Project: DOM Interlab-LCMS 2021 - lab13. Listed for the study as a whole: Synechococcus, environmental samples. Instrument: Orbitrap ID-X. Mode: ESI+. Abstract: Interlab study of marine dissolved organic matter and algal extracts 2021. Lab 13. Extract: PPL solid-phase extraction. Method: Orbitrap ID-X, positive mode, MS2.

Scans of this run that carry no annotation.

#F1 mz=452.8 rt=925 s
89.1 56
130.2 2
133.2 45
134.2 3
145.3 3
151.2 4
155.2 3
163.3 2
173.5 8
173.6 2
177.3 6
195.3 5
197.4 4
239.4 100
240.4 7
317.5 3
435.8 6

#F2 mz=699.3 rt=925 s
95.1 16
105.1 20
109.2 18
116.2 5
123.2 16
137.2 11
151.3 6
165.2 5
173.5 8
179.3 8
183.3 5
261.5 5
311.6 15
335.6 100
336.6 26
353.6 68
354.6 17
699.4 10

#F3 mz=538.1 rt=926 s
89.1 52
133.2 66
173.5 22
177.3 14
197.4 5
281.6 9
282.6 16
282.6 16
283.6 35
283.6 6
284.6 20
299.6 7
300.6 11
301.6 5
327.5 100
327.5 4
395.2 3
523.9 5

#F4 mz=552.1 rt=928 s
78.4 5
111.4 5
173.5 12
282.6 76
283.6 20
295.6 100
296.6 86
296.6 28
297.6 16
313.6 76
314.6 18
338.9 5
377.6 5
551.9 6
552.0 6
552.1 5
552.1 46
552.2 23

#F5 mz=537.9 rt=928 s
254.5 2
281.6 34
282.6 100
283.6 11
299.6 33
300.6 4
538.1 41

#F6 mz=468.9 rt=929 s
71.2 3
87.1 3
89.1 71
90.2 3
130.2 8
133.2 58
151.2 2
173.5 18
177.3 18
195.3 4
196.3 2
239.4 12
283.5 100
284.5 14
319.8 2
451.8 8
452.8 4
468.9 7

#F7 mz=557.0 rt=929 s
89.1 99
90.2 6
130.2 4
131.2 4
133.2 88
134.2 5
146.9 5
166.6 5
173.5 16
177.3 28
221.4 5
299.3 5
327.5 10
371.6 100
372.6 21
539.9 5
541.0 6
557.0 32

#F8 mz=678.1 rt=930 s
79.0 6
79.4 6
83.2 9
95.2 5
96.2 6
100.7 6
105.8 7
173.5 79
198.5 6
262.0 7
283.5 8
532.8 6
678.1 100

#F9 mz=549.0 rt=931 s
89.1 14
117.2 6
146.8 6
146.8 6
146.9 7
151.2 10
173.3 9
173.5 6
195.3 8
199.4 8
243.4 5
257.4 100
258.4 26
331.5 8
341.6 7
410.8 5
442.4 6
549.0 8

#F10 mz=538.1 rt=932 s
281.6 33
282.6 100
283.6 21
299.6 34
300.6 9
538.1 26

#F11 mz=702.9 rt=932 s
91.1 20
149.2 11
223.3 42
225.3 19
281.3 15
285.3 44
297.4 15
299.4 43
355.4 100
356.4 34
359.4 49
360.4 15
371.5 60
372.5 21
429.5 43
430.5 19
445.6 24
446.6 11

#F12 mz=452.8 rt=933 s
71.2 2
89.1 49
90.2 3
130.2 4
133.2 39
145.3 2
151.2 5
155.2 2
163.3 4
173.5 15
177.3 6
195.3 4
239.4 100
240.4 7
435.8 6
436.8 2

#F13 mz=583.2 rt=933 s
81.2 3
93.8 3
106.1 3
146.8 3
146.9 4
173.5 3
173.5 4
221.8 3
231.8 3
261.9 3
281.6 41
282.6 100
283.6 23
299.6 41
300.6 9
310.6 4
538.1 86
539.1 50

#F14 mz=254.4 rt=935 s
65.3 5
65.3 5
66.0 5
74.3 5
80.5 5
88.2 5
91.1 7
118.7 6
121.2 6
146.8 8
173.5 12
179.4 6
198.3 100
203.3 5
220.8 6
224.4 5
254.4 47
254.5 7

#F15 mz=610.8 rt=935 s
91.1 10
114.2 18
167.2 8
173.5 38
239.3 33
281.6 18
282.6 35
285.3 16
299.4 22
299.6 19
309.6 14
310.6 41
327.7 21
355.4 100
356.4 28
419.4 9
566.1 81
610.8 18

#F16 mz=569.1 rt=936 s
89.1 5
105.7 3
142.8 3
173.5 5
173.5 6
281.6 37
282.6 100
283.6 25
284.6 3
299.6 35
300.6 11
311.6 5
312.6 3
402.5 3
454.0 3
538.1 52
539.1 29
569.1 6

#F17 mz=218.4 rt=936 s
57.1 6
61.1 2
70.1 7
71.2 3
73.8 2
83.8 2
88.2 14
94.9 2
98.9 2
102.2 2
106.2 8
111.4 2
140.5 2
173.5 17
173.7 2
189.1 2
200.4 11
218.4 100

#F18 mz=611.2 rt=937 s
173.5 14
221.3 16
239.3 17
281.6 29
282.6 72
283.6 13
285.3 14
286.3 17
299.4 14
299.6 27
309.6 21
310.6 45
311.6 18
327.7 23
355.4 61
356.4 87
566.1 100
567.1 49

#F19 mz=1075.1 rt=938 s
113.7 3
132.4 3
173.5 43
190.6 3
254.1 4
281.6 33
282.6 100
283.6 28
299.6 34
300.6 10
450.4 4
453.1 4
470.5 4
538.1 43
539.1 45
617.2 4
845.1 4
903.6 4

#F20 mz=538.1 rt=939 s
281.6 35
282.6 100
283.6 21
299.6 36
300.6 9
538.1 32

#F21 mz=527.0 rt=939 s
89.1 79
90.2 4
130.2 3
133.2 73
134.2 4
173.5 2
173.5 3
173.5 5
177.3 19
178.3 4
221.4 4
239.4 3
283.5 5
327.5 100
328.5 22
509.9 8
510.9 3
527.0 17

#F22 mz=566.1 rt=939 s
173.5 2
281.6 28
282.6 100
283.6 21
299.6 28
300.6 6
309.6 29
310.6 98
311.6 22
327.7 25
328.7 7
566.1 51

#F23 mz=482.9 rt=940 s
89.1 73
90.2 4
130.2 3
133.2 50
134.2 4
177.3 16
195.3 4
239.4 5
283.5 100
284.5 12
465.8 5
466.8 2
482.9 4

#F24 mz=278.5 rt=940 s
63.2 4
92.8 4
110.3 4
139.4 4
146.8 5
146.8 5
146.9 5
146.9 4
150.6 4
151.2 17
153.4 5
166.3 42
172.2 4
173.5 8
197.9 4
201.2 33
219.3 100
278.5 54

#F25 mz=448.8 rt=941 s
75.9 4
87.1 3
89.1 3
134.2 4
171.3 4
173.5 21
185.3 43
186.3 5
187.9 3
199.4 33
200.4 4
213.4 100
214.4 12
297.6 15
315.7 4
344.1 3
362.5 3

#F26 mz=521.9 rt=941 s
70.1 5
73.1 4
86.9 4
88.9 4
173.5 42
173.5 8
184.5 5
225.3 6
266.5 4
266.6 4
435.9 5
463.7 4
521.9 9
521.9 100
521.9 5

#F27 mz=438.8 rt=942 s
89.1 50
90.2 2
130.2 6
133.2 45
151.2 4
173.5 8
177.3 7
195.3 3
239.4 100
240.4 9
357.5 9
398.6 4
421.8 6

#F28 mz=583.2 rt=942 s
173.5 6
281.6 42
282.6 100
283.6 19
299.6 47
300.6 9
538.1 87
539.1 45

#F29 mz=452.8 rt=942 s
89.1 47
107.2 2
133.2 40
146.9 3
151.2 4
155.2 2
163.3 3
173.5 2
177.3 8
195.3 5
197.4 4
239.4 100
240.4 11
371.5 4
435.8 5

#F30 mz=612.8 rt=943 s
91.1 19
149.2 11
173.5 43
221.3 17
223.3 12
239.3 25
241.3 15
285.3 19
286.3 11
287.3 20
299.4 17
300.4 9
301.4 19
355.4 50
356.4 46
357.4 100
358.4 25
612.8 47

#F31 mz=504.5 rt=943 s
70.1 2
75.6 2
89.1 3
99.9 2
112.3 2
129.8 2
129.9 3
131.6 2
135.3 6
136.9 2
153.3 5
164.7 2
173.5 11
182.2 2
231.4 5
257.4 100
287.5 13
322.0 2

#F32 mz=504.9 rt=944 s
72.4 5
90.8 4
91.0 4
91.2 5
94.4 4
100.0 4
102.2 4
133.0 4
135.3 4
153.3 5
163.5 4
173.5 34
199.4 5
227.4 4
231.4 8
257.4 100
258.4 15
287.5 10

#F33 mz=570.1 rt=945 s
87.1 3
89.1 71
133.2 64
173.5 9
177.3 22
221.4 3
281.6 7
282.6 20
282.6 9
283.5 3
283.6 18
299.6 5
300.6 7
327.5 6
371.6 100
539.1 34
540.1 10
554.0 8

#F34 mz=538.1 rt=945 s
281.6 30
282.6 100
283.6 21
299.6 28
300.6 6
538.1 28

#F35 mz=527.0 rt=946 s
89.1 88
90.2 3
130.2 4
133.2 80
134.2 7
146.8 3
146.8 4
173.5 3
177.3 24
221.4 4
239.4 4
283.5 4
327.5 100
327.5 4
328.5 27
509.9 5
510.9 3
527.0 15

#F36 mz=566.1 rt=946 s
173.5 3
281.6 41
282.6 100
283.6 19
299.6 44
300.6 9
309.6 37
310.6 98
311.6 21
327.7 43
328.7 11
548.1 3
566.1 90

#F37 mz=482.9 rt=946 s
89.1 54
90.2 3
130.2 3
133.2 47
134.2 3
173.5 3
173.5 4
177.3 14
195.3 4
226.4 3
227.4 3
239.4 5
283.5 100
284.5 15
441.7 6
465.8 7
466.8 3
482.9 5

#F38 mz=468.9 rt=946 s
87.1 3
89.1 70
90.2 3
133.2 60
134.2 3
139.0 2
146.8 3
173.5 3
177.3 18
195.3 4
239.4 13
283.5 100
284.5 12
296.7 2
403.9 2
451.8 6
452.8 3
468.9 6

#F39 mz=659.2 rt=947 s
83.1 6
87.1 10
89.1 96
99.5 6
117.8 6
130.2 11
133.2 93
143.2 7
173.5 56
177.3 35
283.5 9
371.6 8
404.3 7
459.7 100
460.7 21
544.6 6
558.5 6
659.2 66

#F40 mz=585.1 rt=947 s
89.1 100
119.6 5
133.2 83
173.5 7
177.3 24
221.4 5
281.6 5
282.6 10
282.6 7
283.6 18
283.6 7
284.6 11
299.6 7
371.6 82
372.6 20
540.1 39
541.1 6
585.1 25

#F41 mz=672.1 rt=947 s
89.1 13
130.6 2
133.2 15
153.0 3
153.6 2
172.0 2
173.5 23
209.7 2
233.4 100
234.4 13
235.1 2
236.1 2
342.9 2
422.7 2
439.8 8
459.7 12

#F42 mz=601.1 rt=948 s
88.5 2
89.1 22
123.1 3
124.7 3
133.2 11
173.5 25
177.3 5
200.4 3
210.7 3
263.5 3
283.5 3
311.6 14
349.1 3
415.7 7
416.7 12
560.1 5
561.1 100
562.1 31

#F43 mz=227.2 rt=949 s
56.6 5
57.2 5
59.0 5
91.1 100
118.1 8
120.6 5
140.1 12
141.1 18
142.1 5
159.1 7
172.8 5
173.5 22
173.5 10
176.8 5
185.2 7
186.4 7
209.4 6
227.4 6

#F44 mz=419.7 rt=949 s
66.2 6
68.8 6
71.2 59
85.2 29
110.6 6
111.2 8
122.5 6
146.8 9
146.8 8
146.9 10
149.2 100
171.3 11
173.5 10
201.3 6
303.4 6
307.1 6
379.5 6
402.6 7

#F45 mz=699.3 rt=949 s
95.1 6
105.1 12
109.2 19
116.2 6
123.2 22
137.2 10
151.3 5
165.2 6
173.5 13
173.5 5
179.3 7
193.3 8
335.6 100
336.6 31
353.6 59
354.6 17
450.8 9
699.4 8

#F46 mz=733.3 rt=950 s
89.1 18
133.2 5
133.2 16
151.9 5
158.8 6
173.5 100
177.3 8
177.9 5
203.1 5
205.2 6
259.3 6
547.9 16
552.8 6
643.6 5
644.5 6
733.3 10

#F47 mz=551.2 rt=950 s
90.4 1
122.9 1
173.5 9
173.5 2
194.6 2
195.5 1
202.6 1
208.5 1
268.5 2
282.6 31
283.0 2
295.6 33
296.6 26
298.6 2
299.6 3
310.6 2
313.6 22
551.2 100

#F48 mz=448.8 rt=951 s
67.1 2
71.2 4
83.2 3
84.2 3
85.2 2
95.2 3
117.2 3
157.3 28
173.5 7
173.5 6
190.5 2
202.7 2
224.5 2
277.0 3
297.6 100
298.6 20
314.7 2
369.7 6

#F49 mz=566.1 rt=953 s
173.5 4
281.6 33
282.6 97
283.6 21
299.6 36
300.6 6
309.6 33
310.6 100
311.6 25
327.7 32
328.7 8
566.1 64

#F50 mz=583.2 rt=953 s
89.1 56
108.1 4
133.2 59
173.5 11
177.3 17
281.6 28
282.6 67
282.6 37
283.6 83
284.6 6
299.6 27
300.6 39
327.5 4
371.6 61
538.1 7
539.1 100
540.1 24
568.0 5

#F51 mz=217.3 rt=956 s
66.2 3
67.6 3
81.0 21
91.1 5
103.7 4
108.9 3
110.3 3
116.0 3
128.5 3
135.1 3
144.5 3
146.9 5
165.4 3
166.6 3
173.5 5
180.6 3
217.3 100
217.4 3

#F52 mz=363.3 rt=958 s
89.1 28
91.1 100
108.8 6
133.2 16
135.7 5
143.1 5
151.2 9
159.1 52
160.0 6
169.5 6
173.5 23
173.5 10
195.3 28
227.2 21
230.0 6
275.5 6
363.4 8
363.7 5

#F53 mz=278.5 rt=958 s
66.6 2
68.1 3
87.2 3
105.9 3
121.4 3
145.7 3
146.8 4
146.8 5
146.9 5
151.2 19
166.3 42
173.5 5
200.1 2
201.2 30
219.3 100
250.9 2
278.5 3
278.5 62

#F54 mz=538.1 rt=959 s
173.5 3
281.6 29
282.6 81
282.6 34
283.6 100
284.6 11
299.6 28
300.6 36
301.6 5

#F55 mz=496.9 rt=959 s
89.1 61
90.2 2
133.2 44
134.2 3
173.5 9
177.3 15
195.3 4
197.4 3
239.4 6
283.5 100
284.5 18
479.9 5
496.9 5

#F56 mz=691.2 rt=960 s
81.2 3
95.2 3
173.5 4
216.4 10
254.5 3
266.5 18
267.6 4
284.6 25
285.6 4
464.9 8
465.9 3
482.9 100
483.9 44
501.0 47
502.0 21

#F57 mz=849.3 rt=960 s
96.9 3
115.6 5
116.0 4
119.7 4
121.0 5
139.6 4
143.5 4
152.9 5
156.8 5
157.6 4
165.4 6
167.8 5
173.5 25
173.5 48
235.7 6
713.2 70
714.2 100
795.8 6

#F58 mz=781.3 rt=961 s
173.5 7
173.5 20
227.2 3
414.2 2
713.2 100
714.2 58

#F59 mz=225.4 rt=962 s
99.1 7
100.2 6
109.2 6
114.1 6
117.1 19
118.1 57
140.1 55
141.1 100
143.3 8
153.3 33
155.1 6
162.1 19
173.5 21
182.2 14
185.2 41
225.4 14
225.4 9
225.4 47

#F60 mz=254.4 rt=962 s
56.8 4
61.8 4
76.8 5
87.1 5
91.1 10
101.1 4
101.6 4
137.1 4
137.6 4
139.5 4
151.9 4
173.5 8
198.3 100
254.4 58
254.5 6

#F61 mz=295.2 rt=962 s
61.1 5
65.0 7
67.2 5
72.9 5
91.1 100
92.6 5
99.6 6
159.1 32
173.5 32
179.0 4
200.2 6
227.2 7
243.3 6
254.4 6
259.5 5
285.7 6

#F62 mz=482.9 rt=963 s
89.1 66
90.2 2
130.2 3
133.2 52
134.2 4
177.3 19
195.3 6
226.4 3
239.4 4
283.5 100
284.5 14
357.5 3
441.7 2
465.8 6
466.8 3
482.9 7

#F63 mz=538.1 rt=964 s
281.6 34
282.6 100
283.6 20
299.6 37
300.6 9
538.1 33

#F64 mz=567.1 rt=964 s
91.1 29
159.1 38
227.2 100
281.6 17
282.6 50
282.6 16
283.6 51
295.2 9
299.6 17
300.6 18
309.6 16
310.6 41
310.6 26
311.6 53
327.7 10
328.7 20
363.3 21
567.1 69

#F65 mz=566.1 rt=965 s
173.5 5
227.2 4
281.6 36
282.6 95
283.6 20
299.6 36
300.6 7
309.6 32
310.6 100
311.6 24
327.7 36
328.7 9
566.1 67

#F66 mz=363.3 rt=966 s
89.1 11
91.1 100
109.6 2
133.2 5
146.8 2
146.9 2
151.2 4
159.1 45
173.5 3
179.6 2
195.3 8
227.2 21
310.5 2

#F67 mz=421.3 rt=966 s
74.5 4
81.0 84
84.9 4
89.1 10
91.1 98
93.1 4
108.1 5
113.1 4
133.2 9
134.0 4
143.1 5
159.1 62
173.5 14
217.1 100
227.2 93
239.4 10
268.7 4
318.6 5

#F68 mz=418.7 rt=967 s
71.2 11
85.2 7
101.2 11
111.2 29
129.2 41
129.3 5
130.1 7
147.2 19
149.2 41
173.5 61
183.3 24
201.3 100
202.3 10
329.5 17
353.0 5
378.5 5
401.6 73
402.6 13

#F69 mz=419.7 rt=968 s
65.1 6
71.2 24
85.2 16
97.8 6
110.8 6
113.2 6
116.4 6
129.2 13
146.9 10
146.9 8
149.2 100
171.3 6
173.5 7
173.5 6
197.7 9
201.3 10
202.3 16
402.6 13

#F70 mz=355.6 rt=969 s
65.4 4
67.2 4
80.3 3
83.0 14
91.1 11
91.8 3
173.5 8
173.5 4
173.7 4
182.3 4
185.2 4
201.0 3
206.5 4
214.3 3
258.7 3
355.6 8
355.6 100
355.8 4

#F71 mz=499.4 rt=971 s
91.1 58
159.1 51
173.5 6
227.2 100
228.2 5
295.2 5
363.3 6

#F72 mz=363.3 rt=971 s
89.1 9
91.1 100
133.2 4
151.2 2
159.1 50
173.5 3
173.5 3
195.3 8
227.2 21

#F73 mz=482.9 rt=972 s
89.1 59
90.2 3
133.2 45
134.2 4
173.5 6
173.5 3
177.3 15
195.3 4
239.4 4
283.5 100
284.5 13
357.5 5
441.7 4
465.8 5
466.8 2
482.9 6

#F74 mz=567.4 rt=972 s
91.1 32
159.1 43
227.2 100
228.2 6
281.6 2
282.6 6
282.6 3
283.6 7
284.6 2
295.2 7
299.6 3
300.6 2
310.6 5
311.6 7
312.6 3
363.3 17
431.3 3
567.1 5
